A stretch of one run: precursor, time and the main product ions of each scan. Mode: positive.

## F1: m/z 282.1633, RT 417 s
104.1100: 75.3
122.9123: 70.1
154.9397: 76.6
178.9201: 64.9
181.0829: 68.8
183.0324: 68.8
193.0501: 67.5
194.9267: 100.0
210.9739: 77.9
216.8888: 88.3
216.9503: 68.8
218.9070: 85.7
223.9712: 79.2
225.1433: 64.9
225.9413: 74.0
229.8923: 70.1
231.9791: 81.8
236.9800: 71.4
240.1925: 83.1
252.9145: 83.1
254.9938: 76.6
278.9172: 76.6

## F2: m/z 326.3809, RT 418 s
85.8688: 6.0
104.1059: 7.5
121.0593: 7.3
162.9481: 7.2
177.0032: 7.7
184.2036: 13.5
186.2217: 66.2
187.2268: 14.0
213.0749: 6.8
216.0572: 6.3
216.9239: 6.8
234.8952: 5.8
234.9440: 9.7
238.9357: 8.6
244.9196: 6.6
245.9200: 5.9
260.9472: 5.8
262.9215: 6.7
268.0892: 5.6
272.9271: 6.5
278.9206: 6.9
326.3785: 100.0

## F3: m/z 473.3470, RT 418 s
133.0854: 8.6
159.9716: 7.5
190.9598: 7.9
195.0712: 6.6
207.1066: 9.5
211.0693: 6.8
240.1061: 7.3
263.1331: 6.9
292.9087: 9.2
294.9047: 8.6
307.1449: 7.3
315.2124: 6.6
317.2155: 6.2
336.9119: 7.5
364.1446: 10.0
366.8841: 7.9
371.2926: 7.9
375.0217: 8.8
381.6995: 7.9
385.8283: 8.3
441.0216: 7.5
473.3506: 100.0

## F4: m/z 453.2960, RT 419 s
177.0933: 15.1
229.9587: 13.4
255.1432: 11.1
316.7053: 11.5
322.1367: 12.6
330.3866: 11.3
343.0880: 10.9
351.8802: 12.8
359.8733: 11.7
365.0718: 12.4
367.7003: 11.7
380.3204: 11.7
385.1835: 10.9
386.8806: 11.3
389.8967: 12.6
394.9431: 12.4
405.2893: 13.6
406.8574: 13.2
408.0385: 11.3
417.8497: 11.3
422.7745: 11.7
453.2940: 100.0

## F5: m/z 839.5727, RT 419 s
104.1100: 10.2
123.1153: 10.6
133.0831: 13.9
184.0738: 7.6
200.9607: 6.6
266.1798: 8.4
359.2657: 11.6
468.1157: 11.2
532.2024: 9.0
572.3815: 8.2
652.4708: 6.8
654.5873: 8.2
684.7292: 10.6
704.0280: 8.8
714.1927: 7.2
742.4536: 9.6
750.6646: 9.6
762.9944: 10.6
766.6601: 6.6
836.2485: 7.8
837.4345: 7.4
839.5800: 100.0

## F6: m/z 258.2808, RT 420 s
136.9333: 52.4
158.9287: 27.1
161.0281: 28.6
176.9344: 31.9
181.9785: 27.1
182.9409: 38.1
194.9101: 31.0
198.9190: 25.2
198.9373: 33.3
200.9271: 34.3
201.9267: 34.3
204.9169: 31.4
216.9312: 42.8
218.9429: 100.0
219.8975: 26.2
221.9267: 31.0
232.9350: 26.7
234.9369: 27.1
236.9471: 41.4
239.0403: 23.8
239.9489: 27.1
254.9525: 27.6

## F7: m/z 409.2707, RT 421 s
104.1100: 12.2
135.0025: 10.1
137.0008: 10.3
163.1539: 12.2
168.1048: 9.9
233.8927: 10.6
253.1095: 11.1
295.1816: 12.5
299.9156: 10.1
314.8698: 10.1
315.6649: 12.2
327.0417: 9.8
332.8547: 11.1
339.2185: 10.1
352.8717: 14.2
370.3958: 10.8
370.8796: 12.3
370.9322: 11.0
388.8976: 18.7
406.2638: 9.9
406.7595: 11.8
409.2717: 100.0

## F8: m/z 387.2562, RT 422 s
104.1120: 30.7
144.0736: 27.0
234.0906: 32.3
261.0678: 28.6
289.1029: 34.4
294.9059: 37.0
324.6635: 43.4
329.2532: 31.7
331.1793: 34.4
331.2119: 28.1
336.9009: 38.1
339.8296: 37.6
342.2443: 34.4
355.2595: 38.6
358.8923: 27.5
374.9177: 29.6
384.2556: 31.7
384.7477: 27.0
385.1771: 48.1
385.2421: 29.1
385.3038: 79.3
387.2515: 100.0

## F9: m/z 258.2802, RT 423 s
120.9564: 28.4
127.0057: 21.4
133.9870: 24.0
135.0464: 30.6
152.9543: 26.2
168.9445: 28.8
172.1100: 27.1
173.0852: 25.3
181.9839: 28.0
182.9894: 27.1
198.9198: 100.0
200.9281: 21.8
201.9255: 27.5
212.9326: 30.6
216.9307: 26.6
218.9386: 23.1
225.2777: 23.1
232.9258: 22.7
234.9394: 71.6
236.9490: 35.8
241.9321: 28.8
253.9525: 34.5

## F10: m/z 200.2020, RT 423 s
112.9573: 24.8
122.9488: 57.3
123.9471: 22.8
124.9471: 26.4
136.9310: 28.1
138.9494: 53.3
139.9470: 24.0
140.9607: 68.7
141.9554: 19.1
148.9492: 21.9
150.9565: 30.5
151.9542: 23.6
156.9621: 37.8
158.9722: 100.0
159.9716: 21.9
168.9655: 24.4
174.9729: 63.0
176.9819: 43.1
177.9816: 17.9
178.9774: 19.9
183.0782: 25.2
194.9073: 23.2

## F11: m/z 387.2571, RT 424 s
136.9263: 43.6
218.8952: 41.9
224.9044: 59.0
228.9789: 54.7
264.2740: 54.7
285.1304: 53.0
291.9456: 47.9
293.1438: 54.7
295.8932: 47.0
300.0259: 55.6
320.9055: 42.7
334.9203: 49.6
339.6829: 53.0
347.6557: 57.3
361.2072: 53.9
364.2547: 41.0
364.7647: 55.6
384.7384: 48.7
385.2421: 66.7
385.3061: 100.0
385.7423: 68.4
387.2525: 83.7

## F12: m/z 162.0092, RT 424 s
88.9556: 30.9
104.0044: 41.2
116.9299: 34.6
118.0628: 46.3
120.9717: 38.2
131.9788: 46.3
133.9846: 50.0
134.0975: 79.4
134.9441: 33.1
135.1033: 100.0
136.1055: 27.9
142.9792: 46.3
145.0836: 45.6
146.0873: 44.8
147.0800: 36.0
148.1113: 72.8
149.1201: 37.5
154.9645: 41.9
158.9137: 43.4

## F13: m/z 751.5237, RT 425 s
104.1100: 18.1
133.0854: 13.1
184.0723: 18.1
185.0810: 13.6
223.1440: 15.3
333.2179: 12.3
337.2700: 18.1
339.2979: 14.5
475.2345: 12.0
504.7698: 14.5
548.7706: 12.0
556.1851: 12.5
570.5308: 12.8
572.2481: 18.7
574.7933: 16.1
581.2527: 13.6
612.5390: 13.6
634.7593: 13.6
644.7717: 12.8
684.2034: 14.8
690.2867: 12.3
751.5220: 100.0

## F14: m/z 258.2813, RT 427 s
100.9882: 52.5
130.9337: 47.5
133.0671: 50.0
158.9228: 45.8
159.0843: 41.5
160.9271: 64.4
194.9073: 47.5
198.9289: 45.8
199.9266: 50.8
200.0013: 37.3
200.9345: 46.6
216.9389: 51.7
218.9299: 35.6
221.9119: 42.4
228.9337: 55.9
234.9406: 100.0
235.9426: 53.4
236.9476: 85.6
237.9553: 36.5
246.1173: 47.5
252.9486: 43.2
254.9546: 34.7

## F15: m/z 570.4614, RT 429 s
115.9659: 13.1
133.0871: 100.0
177.1142: 36.0
185.1630: 12.9
255.1559: 14.8
283.1779: 12.1
307.1588: 12.6
322.2403: 13.1
329.8984: 16.4
351.1526: 16.2
371.2307: 31.4
387.1664: 14.3
398.8167: 13.8
419.3237: 12.9
422.7745: 12.4
440.2780: 13.1
446.8293: 15.2
456.8085: 13.8
463.2241: 14.1
494.2726: 16.0
519.2930: 13.3
533.3049: 15.7

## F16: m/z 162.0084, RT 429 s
88.9537: 77.1
101.9505: 24.9
104.0470: 31.3
107.0629: 13.4
115.9659: 34.8
118.0628: 32.3
120.0813: 26.9
120.9564: 17.4
121.0680: 23.4
133.9834: 38.3
134.0791: 25.4
134.0976: 32.8
135.1036: 100.0
137.0335: 20.9
138.9529: 20.9
142.9792: 18.4
146.0934: 36.3
149.1193: 46.8
152.9519: 22.4
154.9843: 17.4
158.9714: 8.5
159.0918: 25.4

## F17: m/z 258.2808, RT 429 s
101.9485: 45.0
104.9075: 39.3
124.0490: 48.6
130.9998: 43.6
152.9568: 42.8
164.9280: 40.0
164.9459: 52.9
172.9438: 48.6
200.9239: 57.1
201.9352: 73.6
202.9064: 38.6
202.9603: 51.4
203.9198: 38.6
213.9328: 46.4
216.9299: 45.0
217.0823: 42.1
218.9395: 100.0
221.9386: 47.1
234.9479: 69.3
236.9473: 55.0
254.9016: 45.0
254.9603: 76.4

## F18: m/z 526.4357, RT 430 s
133.0875: 100.0
134.0888: 23.2
173.0198: 20.0
177.1140: 51.6
184.0732: 20.3
221.1506: 19.3
237.1517: 18.9
239.1521: 20.7
242.9982: 17.5
264.9020: 18.2
283.1776: 20.3
298.9101: 18.2
326.8942: 19.7
327.2000: 35.1
339.2905: 41.4
341.2987: 18.9
357.1413: 25.3
405.3414: 23.9
415.8506: 19.3
462.8130: 20.3
471.2903: 18.6
507.3665: 17.9

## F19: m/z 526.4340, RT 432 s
131.0681: 30.7
133.0871: 100.0
134.0930: 34.3
162.1539: 39.8
177.1120: 89.7
184.0747: 39.8
267.0377: 33.1
272.0565: 37.4
282.0370: 31.3
292.1564: 31.3
309.0942: 31.9
327.2001: 33.7
331.8823: 34.9
339.2849: 53.0
340.4132: 40.4
359.8808: 43.4
361.9755: 44.6
388.8992: 36.7
392.8536: 31.3
416.8170: 31.3
430.9116: 45.2
523.5994: 47.6

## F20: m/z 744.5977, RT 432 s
95.0850: 6.2
104.1079: 5.6
184.0760: 100.0
185.0726: 5.2
232.1974: 5.8
340.2994: 4.7
397.9031: 5.1
440.7626: 6.7
481.3235: 4.9
482.3676: 7.2
560.5021: 6.6
604.5536: 5.2
605.5616: 12.4
606.6033: 6.6
617.6971: 6.7
646.5518: 7.0
683.4822: 5.7
683.5142: 8.7
684.5064: 4.7
685.4794: 5.1
737.2405: 5.3
742.5692: 7.0

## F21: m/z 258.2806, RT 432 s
119.0183: 28.1
136.9333: 27.3
161.0407: 22.9
173.9477: 23.3
182.9140: 40.2
182.9436: 20.9
198.9190: 100.0
200.9309: 43.0
202.9263: 20.9
204.9328: 18.9
209.0041: 20.5
211.9985: 37.4
214.9440: 20.5
216.9253: 27.7
217.9951: 29.3
218.9379: 26.1
230.9294: 33.7
231.9306: 22.9
234.9341: 22.1
236.9455: 52.6
253.9473: 24.1
254.9639: 51.8

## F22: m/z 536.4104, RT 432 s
104.1064: 42.4
105.1108: 37.7
136.9403: 28.3
156.1410: 33.5
184.0716: 100.0
194.9388: 36.6
269.0416: 27.8
294.1430: 28.8
351.0855: 39.8
363.9661: 31.4
386.8375: 34.5
390.7578: 31.4
404.4964: 39.3
413.9453: 30.9
415.2078: 31.9
471.2125: 31.4
475.2110: 42.9
482.2933: 30.9
505.2350: 34.0
533.4113: 69.1
534.1508: 44.5
536.4113: 45.6

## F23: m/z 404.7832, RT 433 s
125.0018: 71.0
132.0840: 57.0
162.9506: 51.8
184.0732: 60.5
222.0187: 50.0
224.9403: 55.3
242.9268: 98.2
295.1941: 58.8
298.9754: 60.5
319.1971: 79.8
333.2587: 50.9
337.2095: 82.5
338.2226: 72.8
339.2114: 93.0
340.3692: 58.8
341.1407: 59.7
350.3960: 50.0
355.2231: 73.7
355.2557: 73.7
355.7510: 50.9
364.2622: 100.0
385.2773: 51.8

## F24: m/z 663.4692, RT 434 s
173.1062: 24.3
187.1425: 23.8
204.0761: 36.2
274.0856: 22.7
319.9935: 26.5
358.1274: 34.6
362.9189: 32.4
389.9007: 25.4
392.8812: 34.6
419.3563: 30.3
464.1197: 34.1
495.2686: 24.9
525.3241: 27.0
546.1955: 26.5
552.7828: 24.9
566.7720: 27.0
579.1627: 22.7
595.0905: 27.0
625.2632: 23.8
631.4543: 21.6
661.0700: 22.2
663.4720: 100.0

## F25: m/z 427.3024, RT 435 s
110.0989: 20.2
125.0018: 20.9
162.9506: 33.3
192.9561: 22.1
211.0982: 21.3
220.9376: 21.3
244.1599: 29.1
264.2691: 20.5
265.9655: 22.5
278.8973: 22.9
296.2048: 23.3
298.9032: 24.0
299.8984: 26.7
316.8541: 20.5
335.6965: 25.2
337.2054: 45.7
339.2364: 21.7
343.1978: 22.5
368.8691: 25.2
374.8175: 20.9
416.8048: 21.7
427.3055: 100.0

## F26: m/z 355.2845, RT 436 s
112.1276: 19.5
119.0853: 19.2
173.0826: 12.8
177.1674: 12.5
191.0781: 11.7
258.8857: 22.7
260.9167: 16.5
268.2913: 12.3
272.1254: 11.5
274.8989: 18.4
276.8994: 22.1
284.8952: 12.5
285.0396: 12.3
296.9074: 10.7
299.0064: 12.5
308.9053: 16.0
310.9234: 13.1
312.9214: 15.7
320.9626: 17.6
321.3977: 17.1
328.9304: 13.1
355.2835: 100.0

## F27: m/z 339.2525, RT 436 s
94.0708: 58.3
133.0694: 53.0
160.9296: 42.6
211.1069: 46.9
212.9209: 100.0
213.9822: 44.3
224.9086: 44.3
244.9504: 52.2
246.9260: 46.1
252.8879: 60.0
254.8794: 53.0
256.8850: 63.5
269.8615: 49.6
269.9138: 60.0
272.9534: 44.3
279.9053: 53.0
291.1606: 44.3
298.9056: 44.3
314.9227: 52.2
318.9263: 48.7
328.8510: 45.2
333.2106: 56.5

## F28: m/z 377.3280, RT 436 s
93.0678: 32.8
95.0812: 26.6
122.1060: 34.9
142.1048: 28.1
175.0598: 42.2
177.1091: 28.1
185.1359: 32.3
198.9148: 40.1
203.1843: 29.7
240.1400: 32.8
258.8769: 31.8
283.8715: 35.4
290.8984: 34.9
294.9032: 100.0
302.1532: 38.0
303.1261: 29.7
310.9161: 31.2
312.9160: 90.6
313.9064: 28.6
331.1540: 28.6
347.3774: 27.1
357.8751: 52.1

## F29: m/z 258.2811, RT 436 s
98.9644: 34.9
115.9680: 32.3
131.9605: 36.0
136.9262: 27.0
139.0538: 37.6
152.9593: 33.9
158.9212: 26.5
178.9866: 27.5
194.9045: 33.3
195.9116: 26.5
198.9197: 38.6
200.9264: 54.0
215.0637: 39.7
216.9317: 44.4
219.9327: 26.5
234.9428: 37.6
235.9518: 29.6
236.9482: 100.0
250.9390: 38.1
252.9496: 36.5
254.9516: 54.5
256.1041: 28.1

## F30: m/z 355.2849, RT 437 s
98.9862: 9.1
193.1967: 9.3
194.9156: 12.2
198.9176: 8.1
215.1279: 11.0
220.9376: 10.3
238.9172: 10.3
273.8847: 9.5
278.8773: 12.0
288.8864: 10.6
290.9059: 9.5
294.9033: 9.5
299.9122: 8.4
309.9276: 7.9
310.9199: 13.3
312.9155: 8.1
320.8627: 9.5
325.2805: 11.7
330.9294: 9.3
344.8338: 11.0
349.4057: 12.8
355.2856: 100.0

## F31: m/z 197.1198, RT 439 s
95.0870: 28.6
100.9942: 30.2
110.0071: 23.6
110.9778: 21.1
113.9983: 30.7
116.9280: 35.7
122.9523: 24.1
130.9998: 45.2
134.9470: 29.6
138.9553: 47.2
140.9577: 53.8
150.9574: 30.7
154.9521: 25.6
156.9634: 47.2
158.9544: 28.1
158.9707: 26.6
170.9630: 58.3
171.9794: 24.1
174.9018: 27.1
174.9749: 81.9
176.9812: 100.0
184.9139: 26.6

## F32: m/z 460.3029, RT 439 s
174.1486: 18.0
177.1303: 10.6
197.0861: 16.8
218.9512: 10.0
311.2498: 12.9
318.8623: 12.1
322.7764: 11.0
325.3126: 26.8
351.1004: 12.5
354.8527: 11.9
377.2604: 10.4
389.3585: 11.9
394.8442: 10.8
407.7571: 10.4
415.1893: 11.0
429.7473: 10.2
434.8577: 10.8
444.1996: 10.6
451.7480: 11.9
457.2042: 10.8
458.4237: 49.1
460.3066: 100.0

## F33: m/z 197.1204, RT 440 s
91.0628: 30.6
112.9933: 27.1
116.9323: 27.5
122.9498: 28.6
130.0743: 22.4
131.0009: 33.2
133.1038: 25.0
134.9447: 27.5
138.9504: 51.5
139.9541: 29.1
140.0294: 30.6
140.9576: 34.2
156.8007: 24.0
156.9622: 100.0
157.9629: 24.0
158.9711: 32.2
165.0354: 21.4
168.9626: 24.5
174.9766: 82.7
175.9693: 22.4
176.9794: 52.1
179.1518: 36.2

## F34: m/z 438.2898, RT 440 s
118.9250: 11.5
137.0591: 11.5
166.0853: 11.5
169.1981: 10.3
175.0335: 12.3
188.1048: 10.9
282.9167: 10.5
283.1176: 11.3
302.2120: 11.9
303.1330: 14.4
311.1937: 10.5
319.1925: 19.4
337.2025: 22.1
366.8631: 20.0
371.1660: 12.5
376.7465: 11.9
390.8640: 10.5
418.8307: 11.9
423.8637: 12.1
430.3127: 12.1
436.1701: 11.3
438.2894: 100.0

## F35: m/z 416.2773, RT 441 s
162.9684: 13.6
224.9283: 12.9
250.2490: 12.6
253.8922: 16.3
272.7200: 13.6
280.0984: 14.1
309.1362: 15.5
313.2121: 17.7
321.2158: 13.8
327.8684: 15.1
331.2309: 14.8
339.2220: 13.1
342.8853: 13.4
343.1997: 26.2
344.1763: 13.8
344.2058: 14.6
364.7677: 15.5
366.2668: 18.0
392.8812: 12.9
393.9075: 13.1
414.1721: 15.3
416.2732: 100.0

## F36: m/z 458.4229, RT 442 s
95.0850: 22.2
116.1031: 20.2
138.1306: 27.4
156.1387: 100.0
174.1481: 61.5
175.1540: 51.6
209.0876: 23.4
210.9826: 22.2
213.9939: 29.0
228.9729: 23.0
233.8988: 20.6
240.8962: 23.4
261.9593: 21.0
269.1134: 26.2
290.9399: 19.0
296.0199: 24.6
322.8908: 21.4
325.0975: 19.8
325.3130: 44.4
353.8317: 22.6
380.8756: 29.0
389.9518: 25.8

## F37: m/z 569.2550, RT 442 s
104.1079: 13.4
176.9953: 15.8
184.0732: 14.9
222.9092: 13.7
250.1577: 11.1
317.2119: 11.6
321.2193: 12.0
361.2867: 13.7
368.2043: 13.0
372.8550: 11.3
377.2566: 13.4
393.1337: 18.4
400.8781: 12.3
438.8093: 13.4
456.8255: 14.1
469.3264: 15.1
481.2292: 13.0
481.8170: 10.6
498.7826: 10.9
512.8549: 14.1
549.1810: 15.6
569.2557: 100.0

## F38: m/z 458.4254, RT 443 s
95.0850: 10.5
98.0972: 11.7
109.1051: 12.3
114.0947: 10.6
116.1052: 14.0
156.1382: 44.4
157.1398: 10.0
172.1361: 9.1
174.1508: 100.0
175.1521: 11.2
303.8889: 10.2
325.3107: 78.8
325.3739: 12.3
326.3098: 37.7
346.9102: 8.9
354.1725: 9.1
355.2445: 10.5
391.2419: 9.6
392.8694: 9.2
396.8557: 9.2
419.2341: 10.5
458.4307: 14.6

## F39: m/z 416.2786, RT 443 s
155.0091: 39.4
158.9764: 43.8
165.1607: 45.3
184.0759: 43.8
197.0777: 39.4
281.9000: 43.1
282.9019: 46.0
285.1740: 43.8
302.2180: 40.1
324.2261: 40.9
327.8917: 40.9
331.2096: 100.0
332.2196: 40.9
332.8947: 45.3
339.2245: 42.3
341.2914: 41.6
348.0157: 47.4
356.8893: 46.0
361.2064: 48.9
384.3793: 48.2
398.3161: 45.3
416.2784: 77.4

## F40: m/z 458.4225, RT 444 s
98.0982: 10.2
138.1283: 10.1
151.1457: 9.7
156.1408: 13.1
174.1504: 100.0
175.1638: 12.4
184.0759: 9.6
211.0520: 9.1
226.9086: 10.6
242.1303: 9.1
264.1187: 9.7
295.1980: 10.6
321.0553: 10.4
325.3097: 25.7
326.3143: 27.3
365.2582: 9.4
378.1733: 9.2
395.8295: 9.4
403.3085: 9.4
424.7492: 10.2
425.1759: 9.1
458.4161: 28.9

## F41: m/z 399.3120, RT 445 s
182.9840: 71.9
184.0813: 98.5
191.9732: 96.9
214.9295: 78.1
219.0337: 92.2
224.9164: 71.9
235.1332: 76.6
246.9698: 90.6
282.9200: 87.5
286.8839: 100.0
293.3278: 81.2
295.1918: 71.9
300.9091: 84.4
313.2115: 76.6
314.8910: 81.2
315.1629: 100.0
315.2018: 71.9
319.2072: 89.1
328.8835: 98.5
331.2699: 75.0
349.8746: 96.9
373.8741: 89.1

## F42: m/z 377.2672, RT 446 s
129.1001: 39.3
162.9481: 35.5
219.8739: 39.3
258.2233: 62.2
258.8697: 37.8
258.8922: 45.9
274.8989: 44.4
276.8949: 51.1
277.0756: 56.3
277.8911: 49.6
290.1664: 36.3
292.9087: 53.3
294.9048: 70.4
310.9062: 46.7
311.1726: 43.0
312.9182: 100.0
314.9121: 44.4
319.9330: 36.3
320.0291: 45.9
326.8582: 38.5
330.9226: 37.8
335.2154: 41.5

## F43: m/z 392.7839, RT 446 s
149.0318: 28.4
166.0699: 27.5
174.1298: 30.3
240.0383: 28.9
267.1623: 35.5
274.1647: 39.8
285.1790: 100.0
296.2025: 41.7
303.1865: 49.3
312.9257: 32.2
313.2059: 30.3
313.2509: 27.0
319.1937: 39.8
320.9126: 27.0
321.2096: 28.0
323.1968: 42.2
331.2409: 32.7
332.8547: 30.8
339.2209: 37.9
352.9001: 29.4
372.1406: 32.2
390.2033: 29.9

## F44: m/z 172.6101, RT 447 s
95.0812: 39.0
124.9751: 46.8
130.0153: 31.2
132.0062: 59.6
132.0840: 38.3
133.9916: 47.5
134.9432: 60.3
138.9364: 30.5
142.9863: 48.2
150.0150: 43.3
154.9744: 45.4
156.9622: 100.0
157.1498: 11.3
158.0943: 13.5
167.0743: 44.7
170.9604: 27.7

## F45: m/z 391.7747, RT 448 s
231.1251: 10.7
236.9372: 12.1
246.9667: 13.3
267.1628: 40.6
271.1545: 11.1
275.1443: 11.7
277.9575: 10.7
285.1068: 11.5
285.1754: 57.1
286.1803: 13.1
294.1635: 12.3
303.1835: 100.0
312.9099: 14.8
313.1100: 12.7
319.2018: 15.0
330.0756: 13.5
331.2192: 12.3
341.9719: 13.6
360.2283: 14.8
364.7411: 12.9
382.3530: 10.7
387.1742: 11.9

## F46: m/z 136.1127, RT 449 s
91.0514: 33.5
94.0648: 35.4
104.0470: 29.2
106.0649: 36.6
120.0806: 40.4
121.0878: 100.0
122.0994: 46.6
129.0707: 28.0
134.0976: 31.1
136.1150: 67.1

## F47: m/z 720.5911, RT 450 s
125.0040: 8.7
184.0755: 100.0
185.0768: 14.6
186.0768: 6.3
196.9520: 9.2
330.8860: 6.1
337.2956: 6.0
397.2285: 6.2
451.1982: 7.4
478.8641: 6.5
482.3476: 6.7
486.8013: 6.3
516.8333: 6.7
544.7360: 10.5
575.8434: 5.7
579.0860: 6.6
580.4805: 5.8
585.7766: 6.0
630.2047: 5.7
658.7029: 5.8
718.3173: 7.8
720.5896: 13.1

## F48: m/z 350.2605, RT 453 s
103.0214: 4.8
112.0284: 100.0
112.9891: 6.9
113.0281: 9.9
114.0236: 5.7
130.9989: 8.2
149.0128: 5.8
167.0228: 5.8
184.0690: 7.8
192.0422: 5.8
194.1301: 6.5
199.0018: 4.9
223.0498: 46.4
231.1454: 30.8
231.2401: 5.0
232.1471: 9.3
239.2390: 5.7
295.1952: 30.1
313.2042: 15.2
313.2746: 6.8
314.2124: 5.5
331.2169: 19.1

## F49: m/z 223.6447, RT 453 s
95.0889: 13.5
100.9915: 21.5
101.9489: 11.0
109.1051: 10.6
112.9914: 24.0
116.9840: 11.4
123.1186: 23.8
125.9649: 12.0
131.0016: 100.0
137.1360: 10.6
138.9388: 11.0
140.9591: 13.0
143.9996: 17.6
147.0824: 13.2
149.0129: 53.2
152.9510: 13.5
156.9777: 11.0
158.9687: 10.6
163.9379: 13.9
167.0202: 20.3
181.9919: 11.0
191.9401: 12.4

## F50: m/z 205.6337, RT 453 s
91.0571: 16.0
100.9919: 16.0
109.1000: 19.7
112.9893: 61.2
113.9940: 17.3
114.9373: 11.9
115.0248: 29.6
119.0031: 16.0
121.0746: 25.9
125.9872: 22.8
130.9406: 16.3
131.0028: 100.0
131.0658: 4.1
144.0020: 12.2
148.9419: 14.6
149.0139: 51.4
152.0524: 19.0
164.9664: 11.6
167.0238: 34.7
174.9703: 16.7

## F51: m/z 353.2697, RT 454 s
112.0304: 54.6
113.0271: 55.3
121.0308: 36.9
125.0173: 36.2
131.0032: 43.3
149.0099: 45.4
149.1266: 36.2
165.0277: 35.4
167.1077: 39.7
175.1125: 43.3
184.0759: 39.7
198.1100: 43.3
209.9403: 44.7
212.9239: 34.0
231.0465: 51.8
243.0944: 39.0
272.8876: 35.4
284.9422: 56.7
310.9339: 41.1
312.9058: 36.2
313.2020: 100.0
322.8872: 51.1

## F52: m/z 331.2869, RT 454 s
91.0533: 31.5
95.0854: 100.0
103.0760: 32.9
108.9991: 31.5
109.1025: 67.8
110.1052: 35.0
123.1242: 37.8
139.0350: 53.1
173.1559: 33.6
194.9212: 46.1
207.9294: 37.1
210.9479: 45.5
211.0982: 35.7
226.8906: 38.5
250.9674: 41.3
253.9937: 28.0
256.2698: 45.5
260.9360: 51.0
284.9254: 28.7
298.9170: 27.3
306.9775: 25.2
313.2262: 29.4

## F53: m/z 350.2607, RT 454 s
112.0286: 100.0
113.0335: 22.7
131.0056: 38.8
155.1479: 27.3
203.1389: 19.8
203.1730: 20.1
223.0474: 58.6
223.0934: 20.9
224.0538: 20.9
231.1484: 67.3
233.1416: 21.2
268.8784: 19.4
276.9034: 21.6
285.1774: 19.1
286.1058: 19.4
295.0448: 24.1
313.2071: 34.5
316.0787: 25.2
320.0504: 21.9
321.9010: 30.2
326.2396: 24.5
331.2216: 33.1

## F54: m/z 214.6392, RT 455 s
116.9302: 44.8
125.9850: 41.2
131.0036: 100.0
136.0706: 30.2
140.9149: 38.2
140.9612: 27.2
144.9732: 33.1
147.9913: 31.6
149.0087: 30.2
150.0588: 55.9
163.1158: 38.2
163.9888: 32.3
164.9280: 47.1
170.9604: 29.4
171.0932: 39.7
174.0527: 44.8
174.9818: 56.6
176.9609: 46.3
191.9374: 11.8
198.1269: 58.1
198.1857: 46.3

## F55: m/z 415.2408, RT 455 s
98.9763: 11.5
104.1084: 14.4
112.9869: 13.6
137.0196: 11.9
140.1425: 11.3
184.0786: 12.3
246.0512: 12.3
281.8398: 13.8
292.0850: 11.3
295.1982: 60.5
295.3526: 11.9
296.1997: 18.4
309.0593: 13.1
313.2054: 100.0
321.2144: 11.7
331.2205: 44.5
332.2237: 24.2
335.2081: 12.7
339.2404: 13.8
343.1949: 15.2
369.8980: 12.1
413.3488: 17.3

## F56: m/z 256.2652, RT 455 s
100.0763: 26.9
102.0892: 34.5
109.1009: 26.3
114.0918: 26.3
116.1052: 30.4
117.0378: 35.1
140.9163: 25.1
142.9150: 29.2
148.0543: 31.6
149.0148: 57.3
163.0345: 39.8
173.1088: 43.3
198.9204: 32.2
200.2041: 26.9
203.9112: 38.0
209.9576: 43.3
221.1891: 26.3
222.9211: 27.5
230.9315: 30.4
234.9431: 100.0
252.9512: 29.8
256.2638: 59.1

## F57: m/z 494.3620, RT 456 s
124.0135: 12.5
133.0878: 17.9
155.0150: 26.2
175.0993: 12.9
214.9907: 11.6
266.1571: 11.0
283.1741: 10.3
307.8883: 12.2
308.2306: 13.3
322.3486: 100.0
323.3525: 48.2
324.3539: 14.2
335.0259: 10.7
340.3636: 23.4
357.2353: 11.4
383.1512: 11.0
388.8835: 11.8
406.8013: 10.3
412.8406: 11.8
420.3277: 10.5
428.5105: 13.3
463.1855: 11.4

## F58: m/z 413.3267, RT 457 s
118.9206: 3.6
133.0349: 3.8
190.9185: 4.1
215.1046: 4.4
217.1027: 3.8
222.1076: 3.8
261.1257: 4.3
294.1772: 5.2
295.1970: 19.5
296.2006: 4.0
313.2068: 22.5
314.2062: 4.9
316.8434: 4.0
321.2009: 4.1
323.1126: 3.7
331.2170: 21.5
331.2651: 3.6
335.2196: 3.9
339.2251: 9.1
352.8665: 3.9
370.8824: 5.9
413.3263: 100.0

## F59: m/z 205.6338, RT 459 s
96.0891: 8.0
98.9779: 7.8
99.9807: 4.9
100.9902: 7.1
109.1018: 15.8
112.9917: 28.1
113.0271: 7.1
113.1266: 6.9
113.9940: 7.2
116.9883: 8.9
117.9892: 6.0
119.0053: 6.4
131.0026: 100.0
132.0017: 8.0
134.9944: 6.3
139.9988: 5.7
149.0139: 56.2
150.0174: 7.5
167.0221: 5.7
168.0326: 6.0
182.9840: 4.6
190.0423: 5.3

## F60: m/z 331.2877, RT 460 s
95.0851: 73.7
97.1017: 31.3
109.1015: 100.0
110.1010: 19.8
111.0470: 20.5
111.1198: 40.6
113.1330: 36.3
117.0723: 20.9
124.1195: 19.4
125.1353: 23.0
131.0020: 25.9
133.1015: 24.1
137.1322: 41.0
149.1047: 19.8
151.1453: 22.3
156.1734: 20.1
173.1585: 23.0
222.2263: 20.1
239.2384: 24.5
257.2540: 21.2
313.2720: 22.7
327.3945: 25.2

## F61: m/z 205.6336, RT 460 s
93.0621: 6.6
95.0850: 8.1
98.9761: 25.3
100.9886: 13.8
112.9924: 41.5
113.9962: 9.6
115.9680: 10.9
118.0282: 7.3
128.0192: 7.1
130.8381: 6.3
131.0029: 100.0
131.0265: 8.0
133.9962: 9.2
135.0349: 8.0
149.0137: 36.6
149.9248: 10.2
167.0202: 6.6
170.0172: 7.1
171.0203: 8.7
172.0264: 8.0
183.0325: 7.4
197.9532: 6.6

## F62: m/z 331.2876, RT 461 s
95.0857: 71.5
96.0918: 41.9
109.1041: 100.0
111.1171: 30.8
119.0912: 30.2
121.1096: 40.1
123.1231: 74.4
130.0857: 48.8
135.1181: 30.8
162.1412: 30.8
165.1658: 35.5
183.1240: 35.5
187.1752: 32.6
200.9437: 39.0
210.1306: 36.0
223.0221: 32.6
246.9229: 34.3
272.1648: 29.7
295.1995: 32.6
296.1946: 31.4
318.1484: 30.2
329.1975: 39.0

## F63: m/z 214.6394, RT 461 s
95.0889: 49.6
100.9902: 52.8
112.9954: 42.3
120.0475: 47.1
125.9894: 65.9
129.0662: 40.6
131.0033: 100.0
134.9424: 51.2
138.9810: 56.1
140.9187: 45.5
145.0163: 35.0
165.0252: 31.7
181.0534: 35.0
194.9045: 23.6
198.9766: 32.5
211.0953: 33.3

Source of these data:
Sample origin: Homo sapiens
Acquired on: maXis
Material: sputum
Extract: ethyl acetate then methanol
Method: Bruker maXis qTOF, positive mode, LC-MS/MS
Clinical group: cystic fibrosis
Title: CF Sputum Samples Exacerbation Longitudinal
